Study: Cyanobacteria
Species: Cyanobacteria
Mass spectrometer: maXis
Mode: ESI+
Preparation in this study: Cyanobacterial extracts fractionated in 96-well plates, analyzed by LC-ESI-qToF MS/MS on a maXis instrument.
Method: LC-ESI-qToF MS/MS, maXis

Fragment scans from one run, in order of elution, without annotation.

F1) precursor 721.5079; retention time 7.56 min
<peaks>
m/z 374.303, intensità 1.00
m/z 375.305, intensità 0.10
m/z 721.504, intensità 0.16
</peaks>

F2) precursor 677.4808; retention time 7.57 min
<peaks>
m/z 113.062, intensità 0.07
m/z 125.056, intensità 0.06
m/z 166.090, intensità 0.08
m/z 184.072, intensità 0.06
m/z 187.076, intensità 0.06
m/z 226.954, intensità 0.06
m/z 236.183, intensità 0.06
m/z 323.196, intensità 0.06
m/z 374.304, intensità 0.20
m/z 377.198, intensità 0.06
m/z 404.924, intensità 0.07
m/z 455.214, intensità 0.07
m/z 490.265, intensità 0.06
m/z 530.303, intensità 0.06
m/z 577.207, intensità 0.09
m/z 607.085, intensità 0.07
m/z 628.046, intensità 0.08
m/z 654.912, intensità 0.09
m/z 670.778, intensità 0.06
m/z 675.367, intensità 0.06
m/z 675.466, intensità 0.10
m/z 677.478, intensità 1.00
</peaks>

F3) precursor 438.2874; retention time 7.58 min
<peaks>
m/z 157.101, intensità 0.11
m/z 177.109, intensità 0.10
m/z 188.098, intensità 0.10
m/z 190.112, intensità 0.14
m/z 210.113, intensità 0.09
m/z 228.988, intensità 0.12
m/z 250.170, intensità 0.10
m/z 255.027, intensità 0.13
m/z 285.147, intensità 0.11
m/z 309.784, intensità 0.10
m/z 323.840, intensità 0.12
m/z 358.311, intensità 0.09
m/z 388.771, intensità 0.14
m/z 391.259, intensità 0.10
m/z 400.674, intensità 0.10
m/z 405.789, intensità 0.14
m/z 414.169, intensità 0.11
m/z 427.801, intensità 0.11
m/z 430.167, intensità 0.10
m/z 430.720, intensità 0.10
m/z 435.277, intensità 0.12
m/z 438.289, intensità 1.00
</peaks>

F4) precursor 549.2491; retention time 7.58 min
<peaks>
m/z 223.175, intensità 0.09
m/z 286.887, intensità 0.07
m/z 295.074, intensità 0.08
m/z 298.169, intensità 0.08
m/z 303.116, intensità 0.08
m/z 334.133, intensità 0.09
m/z 374.303, intensità 0.07
m/z 419.222, intensità 0.10
m/z 433.202, intensità 0.10
m/z 434.212, intensità 0.09
m/z 450.239, intensità 0.07
m/z 462.235, intensità 0.09
m/z 470.419, intensità 0.10
m/z 475.013, intensità 0.09
m/z 477.288, intensità 0.08
m/z 507.232, intensità 0.20
m/z 508.252, intensità 0.10
m/z 519.585, intensità 0.08
m/z 521.232, intensità 0.08
m/z 528.481, intensità 0.08
m/z 546.377, intensità 0.08
m/z 549.250, intensità 1.00
</peaks>

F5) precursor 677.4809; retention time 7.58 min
<peaks>
m/z 109.100, intensità 0.05
m/z 175.042, intensità 0.04
m/z 193.086, intensità 0.06
m/z 194.999, intensità 0.04
m/z 241.144, intensità 0.04
m/z 288.933, intensità 0.06
m/z 297.187, intensità 0.05
m/z 319.159, intensità 0.04
m/z 329.071, intensità 0.05
m/z 348.428, intensità 0.04
m/z 403.152, intensità 0.05
m/z 565.109, intensità 0.05
m/z 574.843, intensità 0.04
m/z 592.379, intensità 0.05
m/z 617.143, intensità 0.04
m/z 630.108, intensità 0.05
m/z 646.183, intensità 0.06
m/z 672.707, intensità 0.05
m/z 673.435, intensità 0.06
m/z 674.484, intensità 0.05
m/z 675.269, intensità 0.05
m/z 677.480, intensità 1.00
</peaks>

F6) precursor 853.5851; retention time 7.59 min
<peaks>
m/z 124.079, intensità 0.09
m/z 245.122, intensità 0.08
m/z 282.315, intensità 0.08
m/z 289.922, intensità 0.08
m/z 320.868, intensità 0.09
m/z 350.884, intensità 0.07
m/z 362.940, intensità 0.07
m/z 372.179, intensità 0.09
m/z 374.299, intensità 0.12
m/z 377.167, intensità 0.09
m/z 381.042, intensità 0.08
m/z 409.240, intensità 0.07
m/z 496.466, intensità 0.08
m/z 621.992, intensità 0.10
m/z 653.212, intensità 0.10
m/z 694.648, intensità 0.08
m/z 744.733, intensità 0.08
m/z 762.739, intensità 0.08
m/z 798.417, intensità 0.08
m/z 807.997, intensità 0.09
m/z 821.505, intensità 0.08
m/z 853.585, intensità 1.00
</peaks>

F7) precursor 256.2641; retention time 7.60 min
<peaks>
m/z 99.041, intensità 0.03
m/z 102.090, intensità 0.05
m/z 120.091, intensità 0.02
m/z 124.108, intensità 0.02
m/z 132.899, intensità 0.02
m/z 144.057, intensità 0.02
m/z 153.025, intensità 0.03
m/z 161.132, intensità 0.03
m/z 181.160, intensità 0.02
m/z 183.994, intensità 0.02
m/z 189.163, intensità 0.03
m/z 195.146, intensità 0.03
m/z 205.056, intensità 0.03
m/z 216.161, intensità 0.02
m/z 230.931, intensità 0.02
m/z 231.103, intensità 0.02
m/z 234.157, intensità 0.03
m/z 245.730, intensità 0.03
m/z 256.263, intensità 1.00
</peaks>

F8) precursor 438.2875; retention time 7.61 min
<peaks>
m/z 124.072, intensità 0.09
m/z 133.092, intensità 0.08
m/z 145.108, intensità 0.09
m/z 185.059, intensità 0.08
m/z 219.121, intensità 0.08
m/z 311.263, intensità 0.10
m/z 316.261, intensità 0.08
m/z 328.104, intensità 0.11
m/z 329.685, intensità 0.11
m/z 339.168, intensità 0.14
m/z 351.719, intensità 0.12
m/z 357.144, intensità 0.08
m/z 367.304, intensità 0.09
m/z 371.147, intensità 0.08
m/z 405.328, intensità 0.12
m/z 408.185, intensità 0.11
m/z 408.290, intensità 0.09
m/z 415.705, intensità 0.10
m/z 424.314, intensità 0.10
m/z 435.288, intensità 0.08
m/z 436.267, intensità 0.08
m/z 438.285, intensità 1.00
</peaks>

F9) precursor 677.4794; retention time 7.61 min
<peaks>
m/z 173.104, intensità 0.09
m/z 177.115, intensità 0.09
m/z 184.077, intensità 0.09
m/z 184.110, intensità 0.08
m/z 229.078, intensità 0.09
m/z 235.795, intensità 0.08
m/z 239.125, intensità 0.10
m/z 298.275, intensità 0.10
m/z 300.910, intensità 0.09
m/z 351.197, intensità 0.12
m/z 374.305, intensità 0.09
m/z 449.141, intensità 0.08
m/z 456.297, intensità 0.10
m/z 490.260, intensità 0.10
m/z 499.334, intensità 0.08
m/z 553.242, intensità 0.08
m/z 555.120, intensità 0.09
m/z 565.312, intensità 0.11
m/z 617.192, intensità 0.09
m/z 621.813, intensità 0.09
m/z 674.491, intensità 0.14
m/z 677.476, intensità 1.00
</peaks>

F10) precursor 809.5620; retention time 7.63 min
<peaks>
m/z 184.070, intensità 0.09
m/z 265.962, intensità 0.05
m/z 285.107, intensità 0.05
m/z 301.051, intensità 0.05
m/z 315.186, intensità 0.05
m/z 334.220, intensità 0.06
m/z 346.244, intensità 0.08
m/z 380.304, intensità 0.06
m/z 429.144, intensità 0.06
m/z 461.232, intensità 0.05
m/z 474.380, intensità 0.10
m/z 475.377, intensità 0.05
m/z 505.337, intensità 0.06
m/z 510.242, intensità 0.05
m/z 527.273, intensità 0.07
m/z 581.426, intensità 0.05
m/z 643.969, intensità 0.05
m/z 702.451, intensità 0.06
m/z 764.982, intensità 0.06
m/z 801.445, intensità 0.07
m/z 807.477, intensità 0.06
m/z 809.560, intensità 1.00
</peaks>

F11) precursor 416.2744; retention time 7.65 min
<peaks>
m/z 107.050, intensità 0.09
m/z 159.117, intensità 0.11
m/z 175.152, intensità 0.10
m/z 179.178, intensità 0.10
m/z 283.976, intensità 0.09
m/z 294.097, intensità 0.09
m/z 301.756, intensità 0.08
m/z 318.161, intensità 0.09
m/z 339.287, intensità 0.13
m/z 350.885, intensità 0.08
m/z 355.262, intensità 0.09
m/z 363.167, intensità 0.08
m/z 364.146, intensità 0.12
m/z 373.193, intensità 0.11
m/z 387.276, intensità 0.11
m/z 393.233, intensità 0.10
m/z 402.277, intensità 0.08
m/z 405.801, intensità 0.10
m/z 408.688, intensità 0.10
m/z 413.264, intensità 0.09
m/z 413.774, intensità 0.09
m/z 416.273, intensità 1.00
</peaks>

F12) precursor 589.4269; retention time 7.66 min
<peaks>
m/z 141.156, intensità 0.08
m/z 199.099, intensità 0.07
m/z 211.058, intensità 0.07
m/z 240.261, intensità 0.09
m/z 242.153, intensità 0.08
m/z 289.924, intensità 0.08
m/z 294.937, intensità 0.09
m/z 315.191, intensità 0.09
m/z 343.233, intensità 0.07
m/z 357.076, intensità 0.08
m/z 375.303, intensità 0.08
m/z 397.312, intensità 0.07
m/z 424.691, intensità 0.10
m/z 471.347, intensità 0.07
m/z 495.296, intensità 0.09
m/z 515.162, intensità 0.08
m/z 552.357, intensità 0.10
m/z 570.476, intensità 0.08
m/z 575.387, intensità 0.08
m/z 586.459, intensità 0.14
m/z 587.473, intensità 0.07
m/z 589.427, intensità 1.00
</peaks>

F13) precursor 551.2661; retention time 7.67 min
<peaks>
m/z 95.017, intensità 0.05
m/z 133.081, intensità 0.05
m/z 219.120, intensità 0.05
m/z 428.793, intensità 0.05
m/z 448.264, intensità 0.05
m/z 449.196, intensità 0.05
m/z 463.211, intensità 0.09
m/z 464.237, intensità 0.05
m/z 495.278, intensità 0.05
m/z 509.245, intensità 0.05
m/z 522.216, intensità 0.06
m/z 523.269, intensità 0.11
m/z 524.263, intensità 0.05
m/z 533.253, intensità 0.15
m/z 534.255, intensità 0.05
m/z 535.254, intensità 0.05
m/z 537.234, intensità 0.06
m/z 541.315, intensità 0.05
m/z 548.357, intensità 0.07
m/z 549.256, intensità 0.06
m/z 549.339, intensità 0.06
m/z 551.265, intensità 1.00
</peaks>

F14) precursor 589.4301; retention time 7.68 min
<peaks>
m/z 164.121, intensità 0.05
m/z 265.249, intensità 0.06
m/z 277.176, intensità 0.06
m/z 300.282, intensità 0.07
m/z 309.283, intensità 0.05
m/z 325.227, intensità 0.05
m/z 325.686, intensità 0.05
m/z 331.179, intensità 0.05
m/z 335.261, intensità 0.05
m/z 354.228, intensità 0.05
m/z 360.211, intensità 0.07
m/z 415.912, intensità 0.05
m/z 462.151, intensità 0.05
m/z 472.228, intensità 0.05
m/z 474.276, intensità 0.05
m/z 489.071, intensità 0.05
m/z 551.241, intensità 0.06
m/z 553.480, intensità 0.05
m/z 570.469, intensità 0.05
m/z 573.326, intensità 0.05
m/z 587.370, intensità 0.06
m/z 589.426, intensità 1.00
</peaks>

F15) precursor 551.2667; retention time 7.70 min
<peaks>
m/z 229.054, intensità 0.03
m/z 238.144, intensità 0.03
m/z 282.277, intensità 0.03
m/z 330.115, intensità 0.03
m/z 375.260, intensità 0.03
m/z 427.937, intensità 0.03
m/z 433.247, intensità 0.03
m/z 442.147, intensità 0.03
m/z 460.226, intensità 0.05
m/z 461.228, intensità 0.07
m/z 462.232, intensità 0.04
m/z 463.221, intensità 0.03
m/z 505.266, intensità 0.05
m/z 522.226, intensità 0.05
m/z 523.228, intensità 0.04
m/z 523.272, intensità 0.04
m/z 533.255, intensità 0.16
m/z 534.253, intensità 0.07
m/z 549.245, intensità 0.04
m/z 549.377, intensità 0.06
m/z 549.434, intensità 0.03
m/z 551.263, intensità 1.00
</peaks>

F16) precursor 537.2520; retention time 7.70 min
<peaks>
m/z 147.077, intensità 0.09
m/z 261.149, intensità 0.08
m/z 277.113, intensità 0.08
m/z 307.871, intensità 0.08
m/z 313.204, intensità 0.09
m/z 318.782, intensità 0.09
m/z 408.222, intensità 0.11
m/z 421.206, intensità 0.18
m/z 422.194, intensità 0.08
m/z 436.220, intensità 0.09
m/z 436.259, intensità 0.12
m/z 449.191, intensità 0.11
m/z 457.366, intensità 0.08
m/z 459.217, intensità 0.09
m/z 481.216, intensità 0.08
m/z 481.255, intensità 0.14
m/z 503.375, intensità 0.10
m/z 509.249, intensità 0.27
m/z 511.254, intensità 0.08
m/z 513.249, intensità 0.10
m/z 535.359, intensità 0.14
m/z 537.248, intensità 1.00
</peaks>

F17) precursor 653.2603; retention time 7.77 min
<peaks>
m/z 115.085, intensità 0.11
m/z 210.125, intensità 0.12
m/z 223.139, intensità 0.11
m/z 226.946, intensità 0.12
m/z 493.219, intensità 0.20
m/z 503.210, intensità 0.23
m/z 521.214, intensità 0.15
m/z 550.274, intensità 0.11
m/z 552.238, intensità 0.31
m/z 553.243, intensità 0.44
m/z 554.237, intensità 0.15
m/z 565.206, intensità 0.22
m/z 568.270, intensità 0.19
m/z 569.270, intensità 0.17
m/z 589.236, intensità 0.16
m/z 599.280, intensità 0.11
m/z 610.871, intensità 0.11
m/z 649.407, intensità 0.11
m/z 650.425, intensità 0.12
m/z 650.506, intensità 0.12
m/z 651.342, intensità 0.14
m/z 653.258, intensità 1.00
</peaks>

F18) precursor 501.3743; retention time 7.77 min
<peaks>
m/z 139.118, intensità 0.08
m/z 144.079, intensità 0.11
m/z 161.091, intensità 0.10
m/z 167.084, intensità 0.08
m/z 190.087, intensità 0.07
m/z 224.031, intensità 0.08
m/z 226.949, intensità 0.14
m/z 251.112, intensità 0.08
m/z 257.148, intensità 0.07
m/z 316.229, intensità 0.07
m/z 335.152, intensità 0.09
m/z 339.285, intensità 0.07
m/z 339.978, intensità 0.07
m/z 340.279, intensità 0.07
m/z 367.991, intensità 0.07
m/z 381.251, intensità 0.06
m/z 384.327, intensità 0.07
m/z 437.207, intensità 0.07
m/z 467.286, intensità 0.07
m/z 474.362, intensità 0.07
m/z 499.313, intensità 0.15
m/z 501.374, intensità 1.00
</peaks>

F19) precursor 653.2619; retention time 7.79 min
<peaks>
m/z 158.971, intensità 0.09
m/z 168.127, intensità 0.10
m/z 288.919, intensità 0.13
m/z 414.302, intensità 0.13
m/z 448.260, intensità 0.11
m/z 492.208, intensità 0.10
m/z 493.225, intensità 0.19
m/z 494.224, intensità 0.14
m/z 503.209, intensità 0.15
m/z 512.248, intensità 0.10
m/z 525.241, intensità 0.16
m/z 536.240, intensità 0.13
m/z 537.211, intensità 0.11
m/z 549.209, intensità 0.10
m/z 551.237, intensità 0.11
m/z 552.231, intensità 0.57
m/z 553.243, intensità 0.15
m/z 564.238, intensità 0.12
m/z 568.252, intensità 0.10
m/z 650.062, intensità 0.09
m/z 651.240, intensità 0.56
m/z 653.257, intensità 1.00
</peaks>

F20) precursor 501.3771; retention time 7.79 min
<peaks>
m/z 153.917, intensità 0.10
m/z 154.087, intensità 0.11
m/z 155.072, intensità 0.09
m/z 226.945, intensità 0.08
m/z 229.036, intensità 0.07
m/z 267.099, intensità 0.07
m/z 269.103, intensità 0.08
m/z 274.216, intensità 0.07
m/z 279.982, intensità 0.09
m/z 294.134, intensità 0.07
m/z 295.190, intensità 0.08
m/z 305.142, intensità 0.08
m/z 341.156, intensità 0.07
m/z 412.938, intensità 0.07
m/z 415.283, intensità 0.08
m/z 457.206, intensità 0.07
m/z 470.754, intensità 0.08
m/z 473.236, intensità 0.09
m/z 499.269, intensità 0.10
m/z 499.360, intensità 0.09
m/z 499.760, intensità 0.10
m/z 501.376, intensità 1.00
</peaks>

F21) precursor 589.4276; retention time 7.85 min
<peaks>
m/z 117.092, intensità 0.04
m/z 123.114, intensità 0.05
m/z 201.177, intensità 0.04
m/z 216.923, intensità 0.04
m/z 220.945, intensità 0.04
m/z 223.073, intensità 0.05
m/z 257.075, intensità 0.05
m/z 263.131, intensità 0.04
m/z 265.145, intensità 0.06
m/z 311.288, intensità 0.04
m/z 321.213, intensità 0.05
m/z 331.983, intensità 0.05
m/z 420.796, intensità 0.05
m/z 443.466, intensità 0.04
m/z 485.255, intensità 0.05
m/z 518.365, intensità 0.05
m/z 576.299, intensità 0.05
m/z 586.680, intensità 0.15
m/z 587.020, intensità 0.08
m/z 587.415, intensità 0.05
m/z 587.591, intensità 0.05
m/z 589.426, intensità 1.00
</peaks>

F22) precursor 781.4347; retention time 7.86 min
<peaks>
m/z 177.979, intensità 0.05
m/z 221.096, intensità 0.05
m/z 226.952, intensità 0.06
m/z 236.158, intensità 0.05
m/z 276.154, intensità 0.07
m/z 288.923, intensità 0.05
m/z 313.176, intensità 0.05
m/z 344.163, intensità 0.05
m/z 351.249, intensità 0.05
m/z 360.155, intensità 0.05
m/z 379.924, intensità 0.05
m/z 399.194, intensità 0.05
m/z 409.276, intensità 0.05
m/z 454.314, intensità 0.05
m/z 474.375, intensità 0.07
m/z 530.780, intensità 0.06
m/z 552.386, intensità 0.05
m/z 581.335, intensità 0.05
m/z 748.468, intensità 0.06
m/z 778.482, intensità 0.05
m/z 779.520, intensità 0.17
m/z 781.432, intensità 1.00
</peaks>

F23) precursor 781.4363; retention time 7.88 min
<peaks>
m/z 121.063, intensità 0.08
m/z 144.100, intensità 0.11
m/z 165.124, intensità 0.08
m/z 215.110, intensità 0.08
m/z 226.948, intensità 0.10
m/z 310.281, intensità 0.08
m/z 341.315, intensità 0.08
m/z 364.936, intensità 0.08
m/z 381.725, intensità 0.09
m/z 390.028, intensità 0.10
m/z 474.386, intensità 0.09
m/z 509.281, intensità 0.08
m/z 529.914, intensità 0.09
m/z 604.338, intensità 0.10
m/z 605.537, intensità 0.08
m/z 615.217, intensità 0.09
m/z 688.791, intensità 0.08
m/z 741.636, intensità 0.08
m/z 778.535, intensità 0.12
m/z 779.334, intensità 0.08
m/z 779.521, intensità 0.18
m/z 781.431, intensità 1.00
</peaks>

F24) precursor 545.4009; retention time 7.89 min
<peaks>
m/z 155.107, intensità 0.09
m/z 223.097, intensità 0.07
m/z 225.102, intensità 0.08
m/z 226.957, intensità 0.08
m/z 259.130, intensità 0.08
m/z 283.255, intensità 0.08
m/z 289.153, intensità 0.07
m/z 301.117, intensità 0.07
m/z 311.286, intensità 0.08
m/z 351.227, intensità 0.09
m/z 416.375, intensità 0.07
m/z 422.263, intensità 0.08
m/z 445.669, intensità 0.07
m/z 476.832, intensità 0.09
m/z 498.992, intensità 0.09
m/z 505.306, intensità 0.08
m/z 511.322, intensità 0.09
m/z 526.470, intensità 0.07
m/z 539.780, intensità 0.09
m/z 542.831, intensità 0.08
m/z 542.993, intensità 0.09
m/z 545.399, intensità 1.00
</peaks>

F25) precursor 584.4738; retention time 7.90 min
<peaks>
m/z 174.934, intensità 0.68
m/z 179.045, intensità 0.56
m/z 224.240, intensità 0.51
m/z 248.131, intensità 0.74
m/z 277.170, intensità 0.57
m/z 303.162, intensità 0.55
m/z 372.260, intensità 0.51
m/z 401.260, intensità 0.55
m/z 463.207, intensità 0.63
m/z 489.256, intensità 0.59
m/z 495.206, intensità 0.54
m/z 536.231, intensità 1.00
m/z 537.258, intensità 0.57
m/z 538.251, intensità 0.76
m/z 551.272, intensità 0.65
m/z 555.300, intensità 0.93
m/z 571.846, intensità 0.73
m/z 581.327, intensità 0.56
m/z 581.834, intensità 0.63
m/z 582.670, intensità 0.61
m/z 582.857, intensità 0.57
m/z 584.482, intensità 0.76
</peaks>

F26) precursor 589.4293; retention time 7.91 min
<peaks>
m/z 163.049, intensità 0.06
m/z 214.130, intensità 0.10
m/z 225.144, intensità 0.06
m/z 226.954, intensità 0.09
m/z 277.100, intensità 0.06
m/z 289.004, intensità 0.07
m/z 294.227, intensità 0.06
m/z 311.256, intensità 0.08
m/z 328.119, intensità 0.06
m/z 336.155, intensità 0.06
m/z 336.228, intensità 0.06
m/z 354.149, intensità 0.06
m/z 379.214, intensità 0.08
m/z 416.205, intensità 0.06
m/z 475.321, intensità 0.08
m/z 486.149, intensità 0.08
m/z 547.030, intensità 0.06
m/z 551.058, intensità 0.06
m/z 586.456, intensità 0.06
m/z 586.682, intensità 0.06
m/z 587.357, intensità 0.06
m/z 589.428, intensità 1.00
</peaks>

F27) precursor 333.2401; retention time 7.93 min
<peaks>
m/z 135.088, intensità 0.06
m/z 214.917, intensità 0.08
m/z 222.076, intensità 0.06
m/z 230.097, intensità 0.08
m/z 232.012, intensità 0.08
m/z 238.116, intensità 0.06
m/z 250.114, intensità 0.09
m/z 251.096, intensità 0.06
m/z 266.122, intensità 0.15
m/z 266.180, intensità 0.08
m/z 267.119, intensità 0.08
m/z 273.130, intensità 0.06
m/z 273.228, intensità 0.06
m/z 278.158, intensità 0.09
m/z 289.140, intensità 0.08
m/z 292.278, intensità 0.09
m/z 295.125, intensità 0.10
m/z 301.159, intensità 0.06
m/z 315.190, intensità 0.06
m/z 318.122, intensità 0.10
m/z 331.207, intensità 0.08
m/z 333.238, intensità 1.00
</peaks>

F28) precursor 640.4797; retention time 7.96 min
<peaks>
m/z 152.825, intensità 0.10
m/z 199.121, intensità 0.09
m/z 200.131, intensità 0.10
m/z 236.151, intensità 0.26
m/z 239.241, intensità 0.08
m/z 315.196, intensità 0.08
m/z 316.194, intensità 0.10
m/z 323.074, intensità 0.11
m/z 327.204, intensità 0.10
m/z 327.726, intensità 0.11
m/z 333.233, intensità 0.09
m/z 353.225, intensità 0.09
m/z 402.246, intensità 0.18
m/z 403.252, intensità 0.20
m/z 456.365, intensità 0.11
m/z 461.946, intensità 0.09
m/z 474.373, intensità 0.36
m/z 475.381, intensità 0.12
m/z 569.383, intensità 0.10
m/z 618.047, intensità 0.09
m/z 638.334, intensità 0.10
m/z 640.475, intensità 1.00
</peaks>

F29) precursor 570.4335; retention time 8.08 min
<peaks>
m/z 204.234, intensità 0.04
m/z 213.040, intensità 0.04
m/z 225.120, intensità 0.04
m/z 258.282, intensità 0.04
m/z 261.128, intensità 0.04
m/z 316.913, intensità 0.05
m/z 333.235, intensità 0.04
m/z 371.182, intensità 0.04
m/z 381.710, intensità 0.04
m/z 430.922, intensità 0.05
m/z 453.025, intensità 0.04
m/z 473.509, intensità 0.05
m/z 503.308, intensità 0.04
m/z 529.336, intensità 0.05
m/z 538.839, intensità 0.06
m/z 544.320, intensità 0.04
m/z 545.017, intensità 0.04
m/z 551.292, intensità 0.04
m/z 555.252, intensità 0.04
m/z 567.396, intensità 0.04
m/z 568.600, intensità 0.04
m/z 570.434, intensità 1.00
</peaks>

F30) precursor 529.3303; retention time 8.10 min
<peaks>
m/z 168.065, intensità 0.06
m/z 188.105, intensità 0.08
m/z 227.830, intensità 0.07
m/z 233.132, intensità 0.07
m/z 254.173, intensità 0.07
m/z 279.816, intensità 0.07
m/z 309.278, intensità 0.06
m/z 339.894, intensità 0.06
m/z 353.263, intensità 0.06
m/z 359.706, intensità 0.06
m/z 368.156, intensità 0.06
m/z 413.323, intensità 0.08
m/z 422.247, intensità 0.06
m/z 468.763, intensità 0.06
m/z 493.809, intensità 0.08
m/z 521.991, intensità 0.06
m/z 526.324, intensità 0.06
m/z 526.407, intensità 1.00
m/z 526.516, intensità 0.06
m/z 527.408, intensità 0.36
m/z 527.659, intensità 0.06
m/z 529.327, intensità 0.50
</peaks>
